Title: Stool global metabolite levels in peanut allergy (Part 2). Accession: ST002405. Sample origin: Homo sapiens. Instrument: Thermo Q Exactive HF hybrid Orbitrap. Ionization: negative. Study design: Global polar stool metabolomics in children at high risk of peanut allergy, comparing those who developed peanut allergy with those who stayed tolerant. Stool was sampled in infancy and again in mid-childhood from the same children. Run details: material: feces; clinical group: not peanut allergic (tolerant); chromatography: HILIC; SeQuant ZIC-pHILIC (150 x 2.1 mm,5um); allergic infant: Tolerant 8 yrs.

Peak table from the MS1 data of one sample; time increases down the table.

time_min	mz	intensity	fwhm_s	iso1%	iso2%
19.71	122.9667	1.6e5	29	-	-
19.83	89.0078	5.1e4	17	-	-
19.83	114.0551	4.8e4	25	-	-
19.94	172.9574	1.8e5	440	-	-
19.96	122.9667	1.7e5	32	-	-
19.99	89.0385	5.3e4	21	-	-
20.07	89.0388	5.1e4	7	-	-
20.07	96.9763	4.7e4	26	-	-
20.18	91.0389	1.1e5	31	-	-
20.22	93.0003	6.7e4	85	-	-
20.24	89.0080	5.3e4	18	-	-
20.29	94.9918	9.8e4	55	-	-
20.29	89.0383	5.3e4	19	-	-
20.29	105.9350	4.9e4	17	-	-
20.35	114.0551	4.7e4	12	-	-
20.37	129.0548	4.8e4	6	10	-
20.37	117.0186	4.6e4	15	-	-
20.41	89.0085	4.5e4	9	-	-
20.59	91.0388	9.7e4	12	-	-
20.82	114.0552	4.6e4	21	-	-
20.85	122.9667	1.8e5	163	-	-
20.85	91.0388	1.0e5	13	-	-
20.89	117.0184	4.7e4	20	-	-
20.93	89.0385	5.4e4	29	-	-
20.93	96.9764	5.1e4	31	-	-
20.96	145.0976	1.3e5	12	-	-
21.02	134.9604	7.4e4	184	-	-
21.07	129.0549	4.9e4	66	-	-
21.09	114.0551	4.9e4	20	-	-
21.13	140.9649	1.1e5	117	-	-
21.22	145.0976	1.1e5	45	-	-
21.22	93.0003	6.8e4	54	-	-
21.22	89.0080	5.4e4	13	-	-
21.26	117.0184	5.4e4	53	-	-
21.44	89.0387	5.4e4	26	-	-
21.48	94.9918	1.4e5	63	-	-
21.48	247.9116	5.0e4	281	-	-
21.53	91.0389	1.1e5	36	-	-
21.57	121.0286	1.8e5	107	4	-
21.59	93.0178	4.5e4	20	-	-
21.66	89.0083	5.4e4	11	-	-
21.66	105.9349	5.1e4	24	-	-
21.70	143.1070	1.7e5	221	-	-
21.75	101.0234	4.5e4	49	-	-
21.90	140.9649	1.0e5	55	-	-
21.90	89.0383	5.4e4	24	-	-
21.99	96.9763	4.6e4	10	-	-
22.12	89.0085	5.0e4	26	-	-
22.14	246.9296	6.6e4	352	-	-
22.23	111.0191	6.8e4	60	-	-
22.23	101.0234	4.7e4	14	-	-
22.25	89.0080	5.9e4	9	-	-
22.29	180.9575	8.8e4	328	-	-
22.29	96.9763	5.0e4	24	-	-
22.32	145.0976	5.5e4	68	-	-
22.34	89.0383	5.7e4	20	-	-
22.36	117.0184	4.6e4	39	-	-
22.51	140.9649	8.2e4	5	14	-
22.51	89.0083	5.9e4	5	-	-
22.58	105.9350	4.4e4	55	-	-
22.60	117.0184	4.5e4	30	-	-
22.62	129.0549	4.7e4	39	-	-
22.64	74.9927	2.0e5	262	-	-
22.71	89.0387	5.7e4	5	-	-
22.75	89.0081	5.6e4	12	-	-
22.95	89.0081	6.1e4	24	-	-
23.03	121.0286	1.5e5	91	-	-
23.03	111.0191	5.4e4	20	-	-
23.06	129.0549	4.8e4	43	-	-
23.12	101.0234	5.0e4	32	-	-
23.12	114.0552	4.5e4	21	-	-
23.15	111.0191	6.0e4	31	-	-
23.15	89.0382	5.0e4	12	-	-
23.17	140.9649	9.8e4	77	-	-
23.23	222.9145	1.4e5	337	-	-
23.34	93.0178	4.6e4	17	-	-
23.47	89.0083	5.9e4	31	-	-
23.47	129.0549	5.1e4	10	-	-
23.49	121.0286	1.5e5	56	-	-
23.49	89.0388	5.5e4	6	-	-
23.49	145.0976	5.0e4	27	-	-
23.52	117.0185	5.5e4	32	-	-
23.58	166.0537	8.4e4	391	-	-
23.58	89.0078	4.6e4	5	-	-
23.60	91.0388	1.1e5	130	-	-
23.60	262.9073	6.2e4	319	-	-
23.69	111.0191	6.7e4	98	-	-
23.69	89.0384	6.0e4	19	-	-
23.69	129.0550	4.9e4	42	-	-
23.71	93.0178	4.5e4	30	-	-
23.73	89.0079	5.7e4	8	-	-
23.76	91.0387	8.9e4	5	-	-
23.78	93.0003	9.2e4	176	-	-
23.86	89.0079	5.7e4	6	-	-
23.86	117.0186	5.2e4	14	-	-
24.04	117.0184	5.2e4	12	-	-
24.17	89.0386	6.0e4	32	-	-
24.23	117.0184	5.1e4	67	-	-
24.23	101.0234	4.6e4	12	-	-
24.26	89.0080	6.0e4	13	-	-
24.41	101.0234	5.6e4	16	-	-
24.43	93.0178	4.4e4	22	-	-
24.46	134.9604	8.3e4	233	-	-
24.56	74.9927	2.0e5	59	-	-
24.72	140.9648	9.6e4	199	-	-
24.74	121.0286	1.4e5	41	-	-
24.82	129.0549	5.4e4	43	-	-
24.87	328.8789	6.1e4	354	-	-
24.87	288.8864	5.5e4	286	-	-
24.87	96.9763	4.7e4	6	-	-
24.87	105.9350	4.5e4	21	-	-
24.91	89.0080	6.3e4	26	-	-
24.97	89.0383	6.3e4	22	-	-
24.99	394.8506	5.6e4	324	-	-
25.02	121.0286	1.6e5	36	-	-
25.10	80.0107	9.8e4	19	-	-
25.13	89.0083	6.2e4	16	-	-
25.13	76.9689	4.8e4	163	-	-
25.13	101.0233	4.6e4	30	-	-
25.17	129.0548	4.8e4	5	-	-
25.19	164.0711	4.5e4	145	-	-
25.21	91.0388	1.1e5	30	-	-
25.25	89.0083	6.5e4	19	-	-
25.27	129.0549	5.0e4	22	-	-
25.36	364.8728	5.5e4	116	11	-
25.36	105.9350	4.6e4	23	-	-
25.38	89.0386	6.5e4	19	-	-
25.42	171.1384	6.6e4	297	-	-
25.42	111.0192	5.4e4	12	-	-
25.44	93.0178	4.9e4	36	-	-
25.47	101.0028	4.7e4	25	-	-
25.58	117.0184	4.5e4	27	-	-
25.62	89.0080	6.6e4	12	-	-
25.64	143.0707	4.7e4	76	-	-
25.69	117.0184	4.5e4	15	-	-
25.73	91.0388	9.5e4	37	-	-
25.73	311.8912	5.8e4	112	-	-
25.73	303.9025	4.6e4	118	-	-
25.73	336.8883	4.5e4	80	-	-
25.75	89.0084	6.6e4	8	-	-
25.77	95.9791	7.1e4	44	-	-
25.77	344.8769	6.9e4	124	-	-
25.81	89.0080	6.5e4	6	-	-
25.83	129.0549	5.6e4	24	-	-
25.88	121.0286	1.6e5	17	-	-
25.88	101.9798	4.7e4	14	-	-
25.88	417.8551	4.5e4	69	-	-
25.94	88.0393	2.0e5	102	-	-
25.94	291.8949	8.4e4	127	-	-
26.00	89.0382	6.2e4	6	-	-
26.03	101.0597	7.9e4	18	-	-
26.05	89.0084	6.9e4	20	-	-
26.05	100.9664	6.2e4	41	-	-
26.09	89.0386	7.0e4	24	-	-
26.09	128.0345	4.4e4	18	-	-
26.11	93.0178	4.5e4	22	-	-
26.15	101.9798	5.4e4	14	-	-
26.20	101.0025	7.1e4	8	-	-
26.22	440.8601	6.7e4	81	-	-
26.22	129.0549	6.1e4	21	-	-
26.22	95.9790	5.8e4	18	-	-
26.24	96.9872	1.1e5	26	-	-
26.26	294.9034	3.4e5	95	3	-
26.26	143.1070	1.7e5	86	-	-
26.26	89.0079	6.6e4	12	-	-
26.26	101.9799	5.8e4	14	-	-
26.26	378.8855	4.6e4	39	-	-
26.28	612.7964	9.4e4	37	-	-
26.33	80.0106	3.4e5	34	-	-
26.33	347.8853	2.0e5	36	5	-
26.33	140.9774	1.6e5	34	-	-
26.33	272.9215	1.4e5	67	-	-
26.33	89.0389	6.3e4	12	-	-
26.35	101.0030	8.9e4	30	-	-
26.35	111.0191	6.7e4	120	-	-
26.37	156.9425	2.7e5	443	-	-
26.37	506.8320	8.0e4	53	-	-
26.39	334.8960	2.2e5	103	-	-
26.39	367.8814	1.3e5	36	11	-
26.39	206.9494	1.0e5	35	-	-
26.39	101.0029	9.0e4	34	-	-
26.39	101.0597	7.9e4	17	-	-
26.39	484.8502	6.4e4	46	-	-
26.39	824.7247	5.6e4	30	-	-
26.39	356.8844	4.5e4	104	-	-
26.44	100.9665	7.5e4	26	-	-
26.44	95.9791	7.2e4	53	-	-
26.46	100.9659	9.0e4	10	-	-
26.46	89.0083	7.3e4	24	-	-
26.46	117.0185	5.2e4	34	-	-
26.52	101.9798	4.6e4	23	-	-
26.56	397.8589	5.9e4	104	-	-
26.65	89.0385	6.7e4	18	-	-
26.71	117.0183	5.0e4	31	-	-
26.73	93.0178	5.4e4	23	-	-
26.78	115.0755	1.2e5	405	-	-
26.78	89.0080	6.3e4	11	-	-
26.80	101.0597	7.8e4	38	-	-
26.93	89.0083	6.3e4	13	-	-
27.00	93.0002	1.0e5	180	-	-
